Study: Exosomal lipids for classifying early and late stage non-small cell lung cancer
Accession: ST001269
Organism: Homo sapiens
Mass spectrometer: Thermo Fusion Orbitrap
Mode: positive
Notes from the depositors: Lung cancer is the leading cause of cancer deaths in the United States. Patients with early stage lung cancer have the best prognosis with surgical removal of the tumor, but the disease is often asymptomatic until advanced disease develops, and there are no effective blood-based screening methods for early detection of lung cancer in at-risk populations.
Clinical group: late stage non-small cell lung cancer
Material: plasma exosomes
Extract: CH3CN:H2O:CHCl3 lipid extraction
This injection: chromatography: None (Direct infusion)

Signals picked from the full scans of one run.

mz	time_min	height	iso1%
458.322	1.09	7.6e4	55
980.278	1.09	7.5e4	-
414.321	1.09	7.0e4	-
389.113	1.09	6.9e4	-
1054.297	1.09	6.6e4	60
732.374	1.09	6.5e4	-
832.241	1.09	5.8e4	45
480.335	1.09	5.6e4	-
386.186	1.09	5.5e4	-
233.190	1.09	5.5e4	-
550.468	1.09	5.4e4	-
686.418	1.09	5.1e4	-
357.102	1.09	5.1e4	-
692.494	1.09	5.0e4	-
995.419	1.09	4.9e4	66
604.442	1.09	4.9e4	-
533.454	1.09	4.5e4	-
594.494	1.09	4.5e4	-
638.520	1.09	4.5e4	-
489.314	1.09	4.4e4	-
482.530	1.09	4.4e4	-
414.296	1.09	4.4e4	-
546.831	1.09	4.4e4	-
393.297	1.09	4.3e4	-
242.284	1.09	4.2e4	-
701.293	1.09	4.0e4	-
457.219	1.09	3.5e4	-
560.416	1.09	3.3e4	-
524.577	1.09	3.2e4	-
1128.316	1.09	2.9e4	-
616.440	1.09	2.8e4	-
726.573	1.09	2.7e4	-
647.459	1.18	1.1e6	4
193.143	1.18	6.2e5	-
648.462	1.18	5.2e5	21
614.819	1.18	6.2e4	-
478.844	1.18	3.5e4	-
233.150	1.18	3.4e4	-
223.064	1.18	2.7e4	-
848.770	1.27	5.9e5	-
786.601	1.27	5.6e5	-
300.202	1.27	2.2e5	-
556.860	1.27	2.0e5	-
488.872	1.27	1.6e5	-
669.441	1.27	9.3e4	59
853.805	1.27	9.1e4	-
352.897	1.27	7.4e4	-
626.844	1.27	6.3e4	-
682.806	1.27	5.2e4	-
864.801	1.27	5.1e4	-
787.669	1.27	4.8e4	-
881.836	1.27	4.7e4	-
750.793	1.27	4.1e4	-
815.700	1.27	3.8e4	-
616.816	1.27	3.6e4	-
836.770	1.27	3.4e4	-
548.828	1.27	3.3e4	-
921.773	1.27	3.1e4	-
551.217	1.27	3.0e4	-
465.143	1.27	2.7e4	-
685.415	1.36	1.2e5	-
909.786	1.36	6.6e4	-
555.354	1.36	3.7e4	-
812.616	1.45	5.8e4	65
893.700	1.45	3.7e4	-
879.811	1.45	2.9e4	-
855.741	1.54	1.5e5	-
388.128	1.54	7.7e4	-
537.169	1.54	4.4e4	-
282.191	1.54	3.8e4	-
597.092	1.54	3.2e4	-
528.499	1.63	9.3e4	-
356.069	1.63	3.7e4	-
337.308	1.63	3.4e4	-
673.581	1.63	3.2e4	-
906.826	1.72	3.8e4	-
825.694	1.72	3.6e4	-
686.200	1.81	3.8e4	-
550.629	1.90	2.5e6	39
522.597	1.90	3.0e5	41
784.585	1.90	2.7e5	56
907.772	1.90	1.7e5	-
312.362	1.90	1.1e5	-
338.238	1.90	9.8e4	-
217.107	1.90	6.6e4	-
895.715	1.90	6.1e4	67
692.480	1.90	5.6e4	-
540.535	1.90	5.4e4	-
788.895	1.90	5.3e4	-
809.588	1.90	5.2e4	-
200.201	1.90	4.9e4	-
888.802	1.90	4.4e4	-
760.218	1.90	4.3e4	-
400.379	1.90	4.2e4	-
698.255	1.90	4.2e4	-
900.814	1.90	4.2e4	-
594.655	1.90	4.1e4	-
921.731	1.90	3.9e4	-
287.222	1.90	3.8e4	-
631.449	1.90	3.8e4	-
860.770	1.90	3.7e4	-
923.747	1.90	3.6e4	-
204.093	1.90	3.2e4	-
211.169	1.90	3.2e4	-
470.332	1.90	3.0e4	-
855.741	1.99	1.5e5	-
897.731	1.99	5.1e4	-
739.650	1.99	4.2e4	-
278.211	1.99	4.1e4	-
687.548	1.99	4.1e4	-
818.723	1.99	4.1e4	-
531.408	1.99	4.0e4	-
789.620	1.99	3.4e4	-
236.209	1.99	2.7e4	-
877.805	2.08	8.9e5	-
786.601	2.08	6.0e5	-
879.820	2.08	2.6e5	-
905.757	2.08	2.0e5	-
824.770	2.08	1.9e5	-
368.425	2.08	6.4e4	-
845.742	2.08	5.0e4	-
533.341	2.08	4.1e4	-
430.389	2.08	3.9e4	-
540.330	2.08	3.8e4	-
611.767	2.08	3.6e4	-
455.313	2.08	3.3e4	-
797.742	2.08	3.3e4	-
300.202	2.17	3.5e5	-
701.410	2.17	9.1e4	-
909.788	2.17	7.2e4	-
890.817	2.17	3.4e4	-
674.593	2.26	3.2e4	-
788.537	2.26	3.2e4	-
624.847	2.34	1.9e5	-
333.204	2.34	5.6e4	-
447.904	2.34	3.9e4	-
205.159	2.34	3.8e4	-
310.201	2.34	3.6e4	-
355.070	2.43	1.5e5	-
614.819	2.43	4.9e4	-
746.890	2.43	4.0e4	-
448.350	2.43	3.7e4	-
462.291	2.43	3.6e4	-
784.585	2.52	2.5e5	-
907.772	2.52	1.5e5	-
702.413	2.52	3.9e4	-
233.154	2.52	3.4e4	-
259.282	2.52	2.9e4	-
173.450	2.61	1.3e5	-
472.902	2.61	4.0e4	-
857.757	2.61	3.4e4	-
267.195	2.70	5.0e4	-
490.869	2.70	4.6e4	-
629.862	2.70	4.0e4	-
392.288	2.70	3.4e4	-
555.354	2.70	3.2e4	-
703.867	2.70	2.8e4	-
550.217	2.79	1.1e5	37
624.236	2.79	6.8e4	-
583.879	2.79	4.5e4	-
492.884	2.79	4.3e4	-
663.855	2.79	4.3e4	-
731.843	2.79	3.9e4	-
641.149	2.79	3.6e4	-
651.866	2.79	3.6e4	-
478.844	2.79	3.2e4	-
476.199	2.88	9.0e4	-
459.280	2.88	4.0e4	-
257.247	2.88	3.9e4	-
360.238	2.88	3.8e4	-
893.699	2.88	3.6e4	-
223.169	2.88	3.2e4	-
300.202	2.97	3.8e5	-
697.849	2.97	6.0e4	-
694.832	2.97	4.9e4	-
906.826	2.97	4.8e4	-
432.238	2.97	4.3e4	-
561.874	2.97	3.9e4	-
515.891	2.97	3.6e4	-
440.410	2.97	3.6e4	-
765.837	2.97	3.6e4	-
692.835	3.06	1.7e5	-
789.620	3.06	4.0e4	-
295.190	3.06	3.9e4	-
696.847	3.06	3.7e4	-
600.882	3.06	3.4e4	-
337.308	3.06	3.1e4	-
907.772	3.15	1.7e5	-
612.432	3.15	3.5e4	-
597.092	3.15	3.3e4	-
197.117	3.15	3.0e4	-
462.291	3.15	3.0e4	-
855.741	3.24	1.6e5	-
193.159	3.24	4.2e4	-
673.580	3.24	4.0e4	-
321.315	3.24	3.6e4	-
578.338	3.24	3.2e4	-
282.279	3.24	3.1e4	-
879.820	3.33	2.6e5	-
235.206	3.33	2.0e5	-
